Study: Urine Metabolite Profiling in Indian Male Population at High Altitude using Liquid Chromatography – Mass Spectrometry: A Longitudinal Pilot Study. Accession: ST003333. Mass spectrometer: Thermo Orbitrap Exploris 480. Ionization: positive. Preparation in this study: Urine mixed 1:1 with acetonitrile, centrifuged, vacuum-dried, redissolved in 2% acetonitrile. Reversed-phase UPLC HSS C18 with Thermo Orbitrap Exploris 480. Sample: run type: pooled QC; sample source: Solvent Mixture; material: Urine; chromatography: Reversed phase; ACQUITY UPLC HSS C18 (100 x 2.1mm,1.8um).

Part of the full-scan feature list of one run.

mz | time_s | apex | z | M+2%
405.1763 | 346 | 3.6e6 | - | -
154.0865 | 346 | 3.1e6 | - | -
281.0999 | 346 | 2.4e6 | - | -
427.1584 | 346 | 2.2e6 | - | -
344.2073 | 346 | 7.4e6 | 1 | -
350.0877 | 346 | 5.7e6 | - | -
369.0823 | 346 | 5.1e6 | - | -
386.1454 | 346 | 4.1e6 | - | -
369.1187 | 346 | 4.0e6 | - | -
376.1797 | 346 | 3.6e6 | - | -
434.1665 | 346 | 3.6e6 | - | -
126.0915 | 346 | 2.9e6 | - | -
479.1880 | 346 | 2.7e6 | - | -
231.1132 | 346 | 2.6e6 | - | -
401.1812 | 346 | 2.4e6 | - | -
193.0862 | 346 | 2.4e6 | - | -
160.0759 | 346 | 2.1e6 | - | -
436.1822 | 347 | 9.2e6 | 1 | -
418.1353 | 347 | 8.6e6 | - | -
194.1906 | 347 | 6.4e6 | - | -
340.1033 | 347 | 5.2e6 | 1 | -
303.1553 | 347 | 3.3e6 | - | -
390.1587 | 347 | 2.7e6 | - | -
403.1606 | 347 | 2.6e6 | - | -
288.1810 | 347 | 2.6e6 | - | -
261.1449 | 347 | 2.6e6 | - | -
461.1411 | 347 | 2.5e6 | - | -
388.1246 | 347 | 2.2e6 | - | -
250.1112 | 347 | 2.2e6 | - | -
332.1532 | 347 | 2.1e6 | - | -
187.0968 | 347 | 1.9e6 | - | -
218.1390 | 347 | 1.9e6 | - | -
574.1596 | 348 | 5.8e6 | 1 | -
147.0766 | 348 | 4.6e6 | - | -
560.1804 | 348 | 4.2e6 | 1 | -
255.1344 | 348 | 2.4e6 | - | -
191.1434 | 348 | 2.2e6 | - | -
292.1582 | 349 | 1.9e7 | 1 | -
130.0500 | 349 | 1.9e7 | 1 | -
228.1234 | 349 | 1.1e7 | 1 | -
267.1319 | 349 | 1.1e7 | 1 | -
129.0660 | 349 | 9.3e6 | - | -
227.1394 | 349 | 6.0e6 | - | -
433.1826 | 349 | 5.4e6 | 1 | -
284.1497 | 349 | 3.8e6 | - | -
373.1500 | 350 | 1.9e7 | 1 | -
460.2398 | 350 | 8.6e6 | 1 | -
304.1219 | 350 | 6.7e6 | - | -
248.1861 | 350 | 4.5e6 | - | -
390.1766 | 350 | 3.8e6 | 1 | -
404.1561 | 350 | 3.1e6 | - | -
146.0603 | 350 | 2.9e6 | - | -
380.1825 | 350 | 2.1e6 | - | -
362.1275 | 350 | 2.1e6 | - | -
465.1954 | 350 | 2.1e6 | - | -
388.1610 | 351 | 9.7e6 | 1 | -
197.1175 | 351 | 7.2e6 | - | -
464.2500 | 351 | 5.2e6 | - | -
380.1921 | 351 | 5.1e6 | - | -
431.1669 | 351 | 3.2e6 | - | -
230.1503 | 351 | 2.5e6 | - | -
334.1325 | 351 | 2.0e6 | - | -
314.1426 | 351 | 2.0e6 | - | -
407.2218 | 352 | 1.0e7 | 1 | -
346.2230 | 352 | 7.0e6 | - | -
466.2303 | 352 | 6.1e6 | - | -
550.2518 | 352 | 5.4e6 | - | -
269.1381 | 352 | 3.3e6 | - | -
304.1760 | 352 | 2.6e6 | - | -
197.0812 | 352 | 2.5e6 | - | -
373.1137 | 352 | 2.1e6 | - | -
332.1168 | 352 | 2.1e6 | - | -
149.0963 | 353 | 1.9e7 | 1 | -
185.1175 | 353 | 1.4e7 | 1 | -
203.1281 | 353 | 1.3e7 | 1 | -
281.1137 | 353 | 1.0e7 | 1 | -
184.0971 | 353 | 9.5e6 | - | -
374.2003 | 353 | 7.9e6 | - | -
313.1764 | 353 | 7.9e6 | - | -
109.0649 | 353 | 5.9e6 | - | -
107.0857 | 353 | 5.5e6 | - | -
235.1696 | 353 | 5.4e6 | - | -
121.1014 | 353 | 4.6e6 | - | -
436.2185 | 353 | 4.3e6 | - | -
164.0379 | 353 | 4.1e6 | - | -
226.1132 | 353 | 3.5e6 | - | -
194.0815 | 353 | 3.4e6 | - | -
262.1113 | 353 | 3.3e6 | - | -
443.1964 | 353 | 2.5e6 | - | -
244.1184 | 353 | 2.4e6 | - | -
479.2241 | 353 | 2.2e6 | - | -
327.1555 | 353 | 2.1e6 | - | -
168.0658 | 353 | 2.0e6 | - | -
367.2234 | 353 | 1.9e6 | - | -
306.1916 | 354 | 8.7e6 | - | -
207.1019 | 354 | 7.5e6 | - | -
258.1704 | 354 | 7.3e6 | - | -
189.0913 | 354 | 4.8e6 | - | -
165.0913 | 354 | 4.7e6 | - | -
238.1078 | 354 | 4.6e6 | - | -
430.2266 | 354 | 4.5e6 | - | -
161.0963 | 354 | 3.3e6 | - | -
439.2196 | 354 | 3.1e6 | - | -
451.1642 | 354 | 3.0e6 | - | -
306.1375 | 354 | 2.9e6 | - | -
262.1476 | 354 | 2.8e6 | - | -
211.1445 | 354 | 2.4e6 | - | -
448.2371 | 354 | 2.4e6 | - | -
208.1336 | 354 | 2.0e6 | - | -
225.1127 | 355 | 1.8e7 | 1 | -
278.1603 | 355 | 1.6e7 | 1 | -
409.1866 | 355 | 7.7e6 | - | -
296.1497 | 355 | 7.6e6 | - | -
322.1325 | 355 | 7.5e6 | - | -
390.1403 | 355 | 7.4e6 | - | -
227.1282 | 355 | 6.7e6 | 1 | -
229.1438 | 355 | 6.3e6 | - | -
462.2343 | 355 | 6.1e6 | 1 | -
427.1972 | 355 | 5.3e6 | 1 | -
232.1548 | 355 | 2.5e6 | - | -
490.2867 | 356 | 1.7e7 | 1 | -
199.0968 | 356 | 1.7e7 | 1 | -
280.1218 | 356 | 1.1e7 | - | -
428.2110 | 356 | 7.9e6 | - | -
239.0894 | 356 | 6.4e6 | - | -
446.2216 | 356 | 6.0e6 | 1 | -
232.1184 | 356 | 6.0e6 | - | -
302.1504 | 356 | 5.9e6 | - | -
247.1544 | 356 | 5.5e6 | - | -
616.2257 | 356 | 4.9e6 | - | -
155.0705 | 356 | 3.8e6 | - | -
141.0912 | 356 | 3.8e6 | - | -
123.0806 | 356 | 3.2e6 | - | -
495.2421 | 356 | 2.3e6 | - | -
372.1847 | 356 | 2.2e6 | - | -
214.1078 | 356 | 2.1e6 | - | -
392.1922 | 356 | 2.0e6 | - | -
354.1764 | 356 | 2.0e6 | - | -
244.1547 | 356 | 2.0e6 | - | -
297.1450 | 357 | 1.6e7 | 1 | -
318.2280 | 357 | 1.2e7 | 1 | -
251.1031 | 357 | 5.3e6 | - | -
429.2133 | 357 | 4.1e6 | 1 | -
217.1074 | 357 | 3.5e6 | - | -
248.0922 | 357 | 3.4e6 | - | -
330.1375 | 357 | 3.4e6 | 1 | -
288.0847 | 357 | 2.7e6 | - | -
236.0921 | 357 | 2.5e6 | - | -
234.1340 | 357 | 2.1e6 | - | -
292.1219 | 357 | 1.9e6 | - | -
172.0971 | 358 | 1.1e7 | - | -
265.1111 | 358 | 1.0e7 | - | -
431.0982 | 358 | 8.1e6 | - | -
323.1243 | 358 | 4.2e6 | - | -
320.1532 | 358 | 4.0e6 | 1 | -
314.1175 | 358 | 2.8e6 | - | -
180.1022 | 358 | 2.6e6 | - | -
374.2177 | 358 | 2.2e6 | - | -
440.1019 | 359 | 8.9e6 | 1 | -
314.1967 | 359 | 4.9e6 | 1 | -
208.0972 | 359 | 4.5e6 | - | -
315.1919 | 359 | 4.4e6 | - | -
401.1814 | 359 | 3.9e6 | - | -
289.1222 | 359 | 2.9e6 | - | -
388.1434 | 359 | 2.9e6 | - | -
360.1925 | 359 | 2.6e6 | - | -
157.1225 | 359 | 2.3e6 | - | -
356.1897 | 360 | 1.9e7 | 1 | -
374.2003 | 360 | 1.6e7 | 1 | 6
235.1697 | 360 | 1.2e7 | 1 | -
431.1921 | 360 | 8.3e6 | 1 | -
217.1590 | 360 | 7.8e6 | 1 | -
346.2230 | 360 | 4.9e6 | - | -
354.1918 | 360 | 4.2e6 | - | -
155.1069 | 360 | 4.0e6 | - | -
279.1345 | 360 | 3.8e6 | - | -
418.1717 | 360 | 3.5e6 | - | -
201.1125 | 361 | 1.3e7 | 1 | -
247.1001 | 361 | 1.3e7 | 1 | 33
520.2398 | 361 | 1.0e7 | 1 | -
230.0735 | 361 | 1.0e7 | - | -
503.2134 | 361 | 8.4e6 | - | -
394.1716 | 361 | 7.1e6 | 1 | -
327.1808 | 361 | 6.0e6 | - | -
355.1143 | 361 | 4.8e6 | - | -
232.0706 | 361 | 3.0e6 | - | -
144.0446 | 361 | 2.6e6 | - | -
147.0443 | 361 | 2.5e6 | - | -
746.2872 | 361 | 2.3e6 | - | -
448.1822 | 361 | 2.1e6 | - | -
291.1596 | 361 | 1.9e6 | - | -
186.1128 | 362 | 1.2e7 | - | -
300.0905 | 362 | 7.4e6 | - | -
504.2660 | 362 | 6.8e6 | - | -
254.1028 | 362 | 6.4e6 | - | -
338.0877 | 362 | 5.5e6 | - | -
118.0653 | 362 | 4.8e6 | - | -
478.2292 | 362 | 4.2e6 | 1 | -
360.0697 | 362 | 3.8e6 | - | -
403.1971 | 362 | 3.2e6 | - | -
489.2343 | 362 | 2.6e6 | - | -
422.2393 | 362 | 2.4e6 | - | -
161.0600 | 362 | 2.3e6 | - | -
400.1433 | 362 | 2.3e6 | - | -
338.1968 | 362 | 2.3e6 | - | -
256.1184 | 362 | 2.1e6 | - | -
292.1584 | 362 | 2.1e6 | - | -
382.1327 | 362 | 2.0e6 | 1 | -
329.1713 | 363 | 1.5e7 | 1 | 5
202.0866 | 363 | 1.4e7 | - | -
196.0607 | 363 | 5.9e6 | - | -
121.0286 | 363 | 3.3e6 | - | -
160.0759 | 363 | 2.7e6 | - | -
216.1598 | 364 | 1.1e7 | - | -
390.1403 | 364 | 8.1e6 | 1 | -
388.1797 | 364 | 7.0e6 | 1 | 9
344.2074 | 364 | 6.1e6 | 1 | -
204.0692 | 364 | 5.8e6 | - | -
350.0877 | 364 | 4.5e6 | - | -
162.0585 | 364 | 4.2e6 | - | -
574.1596 | 364 | 4.2e6 | - | -
231.1231 | 364 | 3.5e6 | - | -
107.0493 | 364 | 3.0e6 | - | -
393.2392 | 364 | 2.3e6 | - | -
277.1110 | 364 | 2.2e6 | - | -
174.1127 | 364 | 2.0e6 | - | -
431.2219 | 365 | 1.1e7 | 1 | -
380.1824 | 365 | 1.0e7 | 1 | -
147.0807 | 365 | 5.5e6 | - | -
197.0812 | 365 | 5.5e6 | - | -
297.0908 | 365 | 4.4e6 | - | -
179.0706 | 365 | 4.2e6 | - | -
222.1129 | 365 | 4.0e6 | - | -
461.1088 | 365 | 3.5e6 | - | -
193.0862 | 365 | 2.5e6 | - | -
393.1413 | 365 | 2.2e6 | - | -
433.1826 | 365 | 2.2e6 | - | -
432.1510 | 365 | 2.0e6 | - | -
334.0927 | 366 | 1.1e7 | 1 | -
380.1560 | 366 | 8.6e6 | 1 | -
352.1609 | 366 | 8.2e6 | 1 | -
183.1859 | 366 | 3.7e6 | - | -
179.0818 | 366 | 2.6e6 | - | -
221.0812 | 366 | 2.6e6 | - | -
187.0968 | 366 | 1.9e6 | - | -
391.2634 | 367 | 7.1e6 | - | -
157.1226 | 367 | 3.6e6 | - | -
373.1501 | 367 | 2.5e6 | - | -
574.1715 | 367 | 2.3e6 | - | -
351.1657 | 367 | 2.0e6 | - | -
534.3131 | 368 | 1.3e7 | 1 | -
277.1188 | 368 | 3.8e6 | - | -
204.1234 | 368 | 2.9e6 | - | -
395.1570 | 368 | 2.6e6 | - | -
277.1650 | 368 | 2.6e6 | - | -
158.1178 | 368 | 2.3e6 | - | -
304.2124 | 368 | 2.3e6 | - | -
245.1500 | 369 | 1.0e7 | - | -
464.2500 | 369 | 7.2e6 | 1 | -
431.1921 | 369 | 5.9e6 | - | -
366.1766 | 369 | 4.0e6 | 1 | -
394.1538 | 369 | 2.3e6 | - | -
173.1175 | 369 | 2.0e6 | - | -
424.2186 | 370 | 8.4e6 | 1 | -
556.2398 | 370 | 4.9e6 | 1 | -
255.1595 | 370 | 4.8e6 | - | -
406.1717 | 370 | 4.8e6 | - | -
264.1599 | 370 | 4.2e6 | - | -
279.1708 | 370 | 2.7e6 | - | -
469.2072 | 370 | 2.1e6 | - | -
223.0751 | 370 | 2.1e6 | - | -
407.1920 | 370 | 1.9e6 | - | -
376.1610 | 371 | 1.9e7 | 1 | -
378.1191 | 371 | 1.1e7 | 1 | -
202.0866 | 371 | 8.4e6 | - | -
569.2714 | 371 | 3.6e6 | - | -
169.0862 | 371 | 2.4e6 | - | -
419.1670 | 371 | 2.4e6 | - | -
328.1761 | 371 | 2.3e6 | - | -
414.1953 | 371 | 2.2e6 | 1 | -
313.1763 | 371 | 2.2e6 | - | -
177.0549 | 371 | 2.1e6 | - | -
507.2379 | 371 | 2.0e6 | - | -
280.1661 | 372 | 1.1e7 | 1 | -
361.1501 | 372 | 6.5e6 | - | -
474.1981 | 372 | 5.9e6 | 1 | -
183.1019 | 372 | 5.5e6 | - | -
343.1393 | 372 | 4.8e6 | - | -
325.1288 | 372 | 4.6e6 | - | -
314.1604 | 372 | 3.4e6 | - | -
663.3204 | 372 | 2.7e6 | - | -
360.1660 | 372 | 2.5e6 | - | -
392.2663 | 372 | 2.1e6 | - | -
167.1069 | 373 | 1.3e7 | - | -
232.1911 | 373 | 1.1e7 | - | -
422.2030 | 373 | 9.4e6 | - | -
374.2003 | 373 | 7.7e6 | 1 | -
548.2923 | 373 | 6.2e6 | - | -
302.1967 | 373 | 4.8e6 | 1 | -
242.1392 | 373 | 4.6e6 | - | -
383.1320 | 373 | 3.0e6 | - | -
107.0857 | 373 | 3.0e6 | - | -
372.1120 | 373 | 3.0e6 | - | -
356.1898 | 373 | 2.7e6 | - | -
423.1988 | 373 | 2.6e6 | - | -
130.0653 | 374 | 1.7e7 | 1 | -
230.0735 | 374 | 1.0e7 | 1 | -
263.1128 | 374 | 7.8e6 | - | -
411.2022 | 374 | 7.6e6 | 1 | -
227.1282 | 374 | 7.4e6 | - | -
160.0760 | 374 | 6.2e6 | 1 | -
325.1652 | 374 | 5.6e6 | - | -
487.2184 | 374 | 4.2e6 | - | -
561.2299 | 374 | 3.6e6 | - | -
177.0913 | 374 | 3.2e6 | - | -
181.1226 | 374 | 3.1e6 | - | -
311.1858 | 374 | 3.1e6 | - | -
307.1543 | 374 | 2.4e6 | - | -
292.1585 | 374 | 2.0e6 | - | -
193.0975 | 375 | 1.2e7 | - | -
429.2129 | 375 | 9.6e6 | - | -
374.0854 | 375 | 7.7e6 | - | -
412.1360 | 375 | 7.2e6 | - | -
252.1235 | 375 | 5.5e6 | - | -
266.1755 | 375 | 4.6e6 | - | -
218.0815 | 375 | 4.3e6 | - | -
465.1627 | 375 | 3.6e6 | - | -
397.1613 | 375 | 3.2e6 | - | -
174.1128 | 375 | 2.9e6 | - | -
350.0877 | 375 | 2.7e6 | - | -
325.1764 | 375 | 2.7e6 | - | -
376.1797 | 375 | 2.6e6 | - | -
434.2757 | 375 | 2.4e6 | - | -
257.1369 | 375 | 2.2e6 | - | -
146.0603 | 375 | 2.1e6 | - | -
270.1705 | 375 | 2.0e6 | - | -
392.1560 | 376 | 1.1e7 | - | -
303.1556 | 376 | 5.6e6 | - | -
480.1874 | 376 | 5.3e6 | - | -
373.1502 | 376 | 4.1e6 | - | -
137.0599 | 376 | 4.1e6 | - | -
130.0500 | 377 | 1.8e7 | - | -
578.3390 | 377 | 1.0e7 | 1 | -
258.1473 | 377 | 9.0e6 | - | -
129.0661 | 377 | 7.9e6 | - | -
147.0766 | 377 | 7.3e6 | - | -
466.2656 | 377 | 5.5e6 | - | -
370.2093 | 377 | 5.4e6 | - | -
177.1277 | 377 | 3.9e6 | - | -
212.1285 | 377 | 3.8e6 | - | -
101.0711 | 377 | 3.5e6 | - | -
226.3724 | 377 | 3.5e6 | - | -
159.1171 | 377 | 3.4e6 | - | -
371.1708 | 377 | 3.2e6 | - | -
111.0806 | 377 | 2.8e6 | - | -
281.1056 | 378 | 9.9e6 | - | -
433.2375 | 378 | 9.2e6 | 1 | -
535.2748 | 378 | 9.1e6 | - | -
360.2137 | 378 | 8.2e6 | - | -
239.1394 | 378 | 7.6e6 | - | -
390.2494 | 378 | 6.0e6 | - | -
211.1444 | 378 | 3.2e6 | - | -
295.1059 | 378 | 2.7e6 | - | -
253.1802 | 378 | 2.5e6 | - | -
608.3862 | 379 | 1.9e7 | 1 | -
386.2182 | 379 | 1.7e7 | 1 | -
801.6538 | 379 | 9.2e6 | 2 | -
801.9041 | 379 | 7.9e6 | - | -
290.1427 | 379 | 5.7e6 | - | -
801.4032 | 379 | 4.5e6 | - | -
458.2030 | 379 | 3.7e6 | - | -
641.7248 | 379 | 3.7e6 | - | -
237.1853 | 379 | 3.6e6 | - | -
200.1285 | 379 | 3.1e6 | - | -
641.5248 | 379 | 2.5e6 | - | -
560.9978 | 379 | 1.2e7 | 3 | -
502.2293 | 379 | 7.4e6 | - | -
313.1651 | 379 | 5.2e6 | - | -
403.1972 | 379 | 4.4e6 | - | -
433.1138 | 379 | 3.7e6 | - | -
222.1129 | 379 | 3.5e6 | - | -
432.2602 | 379 | 3.4e6 | - | -
208.0972 | 379 | 3.4e6 | - | -
410.1488 | 379 | 3.1e6 | - | -
167.0705 | 379 | 2.8e6 | - | -
436.1822 | 379 | 2.5e6 | - | -
441.1769 | 379 | 2.2e6 | - | -
266.1028 | 380 | 1.9e7 | 1 | -
249.1490 | 380 | 8.3e6 | 1 | -
443.1921 | 380 | 8.0e6 | - | -
840.9925 | 380 | 7.7e6 | 2 | -
322.1689 | 380 | 7.3e6 | - | -
382.1716 | 380 | 7.1e6 | - | -
258.1341 | 380 | 5.0e6 | - | -
248.0922 | 380 | 4.5e6 | - | -
776.3919 | 380 | 4.4e6 | 2 | -
776.1411 | 380 | 4.0e6 | 2 | -
592.3184 | 380 | 3.9e6 | - | -
362.1817 | 380 | 3.8e6 | - | -
354.1765 | 380 | 3.8e6 | - | -
